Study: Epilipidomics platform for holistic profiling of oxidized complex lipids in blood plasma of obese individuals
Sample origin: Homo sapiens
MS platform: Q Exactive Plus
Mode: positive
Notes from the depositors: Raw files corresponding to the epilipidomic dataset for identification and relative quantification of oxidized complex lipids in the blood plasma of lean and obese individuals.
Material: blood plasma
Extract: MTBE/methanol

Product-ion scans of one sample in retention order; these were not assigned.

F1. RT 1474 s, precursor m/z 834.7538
mz: 435.5294; intensity: 41 | mz: 388.9235; intensity: 38 | mz: 260.9720; intensity: 34 | mz: 184.0731; intensity: 100 | mz: 91.0579; intensity: 83 | mz: 73.8903; intensity: 39

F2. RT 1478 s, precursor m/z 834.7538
mz: 554.3978; intensity: 51 | mz: 325.1764; intensity: 57 | mz: 184.0740; intensity: 96 | mz: 91.0583; intensity: 100

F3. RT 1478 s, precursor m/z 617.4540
mz: 552.5256; intensity: 100 | mz: 359.0599; intensity: 92 | mz: 328.0311; intensity: 87 | mz: 279.1877; intensity: 92 | mz: 279.1242; intensity: 90 | mz: 247.7472; intensity: 95 | mz: 194.2248; intensity: 88

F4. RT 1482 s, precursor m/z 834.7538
mz: 790.3282; intensity: 45 | mz: 700.8447; intensity: 39 | mz: 654.5071; intensity: 35 | mz: 184.0733; intensity: 100 | mz: 167.0553; intensity: 33 | mz: 139.0157; intensity: 46 | mz: 91.0579; intensity: 80

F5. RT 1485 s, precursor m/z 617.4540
mz: 578.1463; intensity: 69 | mz: 462.9584; intensity: 58 | mz: 205.2117; intensity: 60 | mz: 125.0849; intensity: 45 | mz: 86.0971; intensity: 100

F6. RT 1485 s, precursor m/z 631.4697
mz: 553.6343; intensity: 76 | mz: 442.3787; intensity: 80 | mz: 398.7602; intensity: 100 | mz: 194.1539; intensity: 73 | mz: 142.0860; intensity: 82 | mz: 139.1766; intensity: 89 | mz: 97.0873; intensity: 80 | mz: 92.8951; intensity: 70

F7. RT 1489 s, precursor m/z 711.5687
mz: 702.9794; intensity: 87 | mz: 514.8961; intensity: 100 | mz: 410.8523; intensity: 92 | mz: 291.8455; intensity: 87 | mz: 160.1404; intensity: 92 | mz: 104.0107; intensity: 87

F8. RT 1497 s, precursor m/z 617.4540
mz: 504.0207; intensity: 69 | mz: 143.0004; intensity: 54 | mz: 114.0916; intensity: 56 | mz: 89.0605; intensity: 63 | mz: 86.0970; intensity: 100 | mz: 52.9090; intensity: 54
